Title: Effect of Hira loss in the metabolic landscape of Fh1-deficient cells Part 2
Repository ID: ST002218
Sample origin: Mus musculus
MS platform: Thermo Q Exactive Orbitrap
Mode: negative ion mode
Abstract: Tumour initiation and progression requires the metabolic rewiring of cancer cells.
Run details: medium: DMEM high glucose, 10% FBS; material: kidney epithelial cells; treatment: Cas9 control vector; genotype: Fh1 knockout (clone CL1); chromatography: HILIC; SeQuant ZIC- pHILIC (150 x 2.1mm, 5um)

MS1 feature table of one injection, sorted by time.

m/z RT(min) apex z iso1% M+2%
148.007 3.22 1.6e5 - - -
219.164 3.22 1.0e5 - - -
144.067 3.25 3.3e5 - - -
377.143 3.25 2.0e5 - - -
169.062 3.25 8.9e4 - - -
272.019 3.27 9.0e4 - - -
134.047 3.29 8.8e5 1 7 -
146.046 3.31 3.9e5 - - -
244.130 3.33 1.4e5 - - -
111.045 3.33 1.0e5 - - -
82.954 3.37 4.6e5 - - -
216.088 3.37 2.4e5 - - -
355.098 3.37 1.3e5 - - -
194.046 3.37 1.2e5 - - -
84.951 3.39 1.8e5 - - -
219.164 3.39 1.2e5 - - -
98.025 3.41 6.1e5 - - -
160.062 3.43 1.1e6 - - -
233.979 3.43 1.0e5 - - -
74.025 3.43 9.6e4 - - -
101.024 3.46 3.3e5 - - -
128.030 3.46 1.2e5 - - -
105.936 3.46 9.9e4 - - -
199.073 3.48 1.8e5 - - -
190.010 3.50 1.2e5 - - -
161.065 3.50 1.1e5 - - -
196.029 3.50 1.1e5 - - -
97.041 3.50 1.1e5 - - -
150.023 3.50 9.2e4 - - -
178.018 3.50 9.1e4 - - -
89.010 3.50 9.1e4 - - -
148.040 3.52 7.7e5 - - -
89.017 3.52 4.5e5 - - -
89.038 3.52 1.6e5 - - -
94.030 3.52 9.1e4 - - -
89.006 3.52 8.9e4 - - -
89.032 3.54 7.1e5 - - -
89.001 3.54 4.2e5 - - -
89.014 3.54 4.2e5 - - -
180.067 3.56 1.5e5 - - -
147.030 3.56 1.3e5 - - -
115.021 3.56 1.0e5 - - -
227.129 3.56 1.0e5 - - -
303.145 3.56 9.4e4 - - -
135.082 3.58 1.4e5 - - -
80.917 3.58 1.4e5 - - -
264.161 3.58 1.2e5 - - -
192.998 3.58 1.1e5 - - -
140.072 3.60 4.1e5 - - -
288.986 3.60 2.9e5 - - -
116.929 3.60 2.0e5 - - -
294.180 3.60 1.5e5 - - -
292.140 3.60 1.4e5 - - -
307.167 3.60 1.3e5 - - -
270.976 3.60 1.2e5 - - -
337.079 3.60 1.2e5 - - -
189.088 3.60 1.0e5 - - -
164.058 3.60 9.5e4 - - -
221.012 3.62 9.9e5 - - -
115.040 3.62 5.2e5 - - -
235.073 3.62 3.4e5 - - -
164.062 3.62 2.4e5 - - -
115.921 3.62 1.8e5 - - -
128.043 3.62 9.8e4 - - -
89.030 3.64 5.7e5 - - -
338.038 3.64 3.5e5 - - -
386.183 3.64 2.4e5 - - -
71.014 3.64 1.8e5 - - -
310.130 3.64 1.5e5 - - -
128.051 3.64 1.2e5 - - -
358.078 3.64 1.2e5 - - -
316.100 3.64 1.1e5 - - -
284.031 3.64 1.1e5 - - -
375.160 3.66 7.3e5 1 23 -
135.066 3.66 6.4e5 - - -
96.970 3.66 6.1e5 - - -
89.034 3.66 5.5e5 - - -
222.044 3.66 4.2e5 - - -
165.069 3.66 3.6e5 - - -
173.093 3.66 3.1e5 - - -
562.222 3.66 2.3e5 - - -
188.093 3.66 1.9e5 - - -
244.119 3.66 1.6e5 - - -
298.141 3.66 1.5e5 - - -
269.067 3.66 1.4e5 - - -
192.067 3.66 1.3e5 - - -
248.054 3.66 1.3e5 - - -
342.135 3.66 1.2e5 - - -
269.103 3.66 1.1e5 - - -
91.031 3.66 9.3e4 - - -
170.997 3.68 1.2e6 - - -
217.083 3.68 1.1e6 - - -
408.142 3.68 1.0e6 1 19 -
89.016 3.68 9.3e5 - - -
128.038 3.68 6.8e5 - - -
233.084 3.68 5.3e5 - - -
257.078 3.68 3.9e5 - - -
353.116 3.68 3.0e5 - - -
329.151 3.68 2.8e5 - - -
366.167 3.68 2.3e5 - - -
538.194 3.68 2.3e5 - - -
265.148 3.68 1.6e5 - - -
170.082 3.68 1.6e5 - - -
139.007 3.68 1.6e5 - - -
356.160 3.68 1.6e5 - - -
249.049 3.68 1.4e5 - - -
391.126 3.68 1.4e5 - - -
260.129 3.68 1.3e5 - - -
149.987 3.68 1.2e5 - - -
260.060 3.68 1.2e5 - - -
316.141 3.68 1.1e5 - - -
119.050 3.68 1.1e5 - - -
153.092 3.68 1.0e5 - - -
293.114 3.68 1.0e5 - - -
137.001 3.68 9.5e4 - - -
221.060 3.68 9.5e4 - - -
207.078 3.68 9.3e4 - - -
290.115 3.68 8.8e4 - - -
315.097 3.71 6.3e5 - - -
405.192 3.71 3.5e5 - - -
204.064 3.71 3.4e5 - - -
75.009 3.71 2.9e5 - - -
226.109 3.71 2.4e5 - - -
230.115 3.71 2.4e5 - - -
164.092 3.71 2.2e5 - - -
201.088 3.71 2.1e5 - - -
279.039 3.71 1.6e5 - - -
201.077 3.71 1.6e5 - - -
78.919 3.71 1.6e5 - - -
322.989 3.71 1.2e5 - - -
128.050 3.71 1.0e5 - - -
526.185 3.71 1.0e5 - - -
306.058 3.73 5.0e5 - - -
410.158 3.73 3.1e5 1 18 -
128.030 3.73 2.7e5 - - -
229.083 3.73 2.4e5 - - -
184.061 3.73 2.4e5 - - -
189.058 3.73 2.0e5 - - -
232.088 3.73 1.5e5 - - -
324.987 3.73 1.3e5 - - -
308.074 3.73 1.3e5 - - -
224.093 3.73 9.7e4 - - -
72.009 3.73 8.7e4 - - -
85.030 3.75 6.3e5 - - -
243.062 3.75 3.6e5 - - -
533.231 3.75 2.9e5 1 43 -
239.040 3.75 1.3e5 - - -
215.093 3.75 1.1e5 - - -
223.109 3.75 1.0e5 - - -
173.082 3.75 8.6e4 - - -
502.158 3.75 8.5e4 - - -
94.030 3.75 8.4e4 - - -
342.087 3.77 1.2e5 - - -
164.083 3.77 1.2e5 - - -
320.123 3.77 1.0e5 - - -
91.040 3.79 6.1e5 - - -
374.121 3.79 4.3e5 - - -
245.078 3.79 1.9e5 - - -
204.088 3.79 1.1e5 - - -
242.104 3.79 9.8e4 - - -
183.103 3.79 8.7e4 - - -
302.001 3.83 2.8e5 - - -
262.145 3.83 8.5e4 - - -
219.164 3.85 1.2e5 - - -
200.174 3.85 8.7e4 - - -
90.028 3.90 7.3e5 - - -
317.079 3.90 2.8e5 - - -
119.035 3.90 1.9e5 - - -
190.010 3.90 1.4e5 - - -
128.018 3.92 1.2e5 - - -
260.104 3.92 9.1e4 - - -
121.030 3.94 1.1e6 - - -
219.184 3.96 1.0e5 - - -
356.172 3.96 9.2e4 - - -
444.199 4.00 2.7e5 1 23 -
251.032 4.00 1.1e5 - - -
219.165 4.00 1.0e5 - - -
222.765 4.00 9.6e4 - - -
224.763 4.00 9.5e4 - - -
121.030 4.02 1.1e6 - - -
273.077 4.02 1.0e6 1 7 5
509.079 4.02 1.0e5 - - -
443.032 4.02 9.1e4 - - -
358.054 4.04 1.8e5 - - -
569.142 4.04 1.2e5 - - -
530.180 4.06 9.4e5 1 30 6
300.120 4.06 3.2e5 1 12 -
124.984 4.06 1.8e5 - - -
209.949 4.06 1.7e5 - - -
484.165 4.06 1.7e5 - - -
226.084 4.06 1.6e5 - - -
128.045 4.06 1.0e5 - - -
467.184 4.08 6.4e5 1 27 -
235.954 4.08 1.9e5 - - -
449.178 4.08 1.4e5 - - -
575.126 4.08 9.3e4 - - -
281.099 4.08 8.5e4 - - -
85.030 4.11 6.0e5 - - -
424.101 4.11 2.0e5 - - -
247.094 4.11 1.8e5 - - -
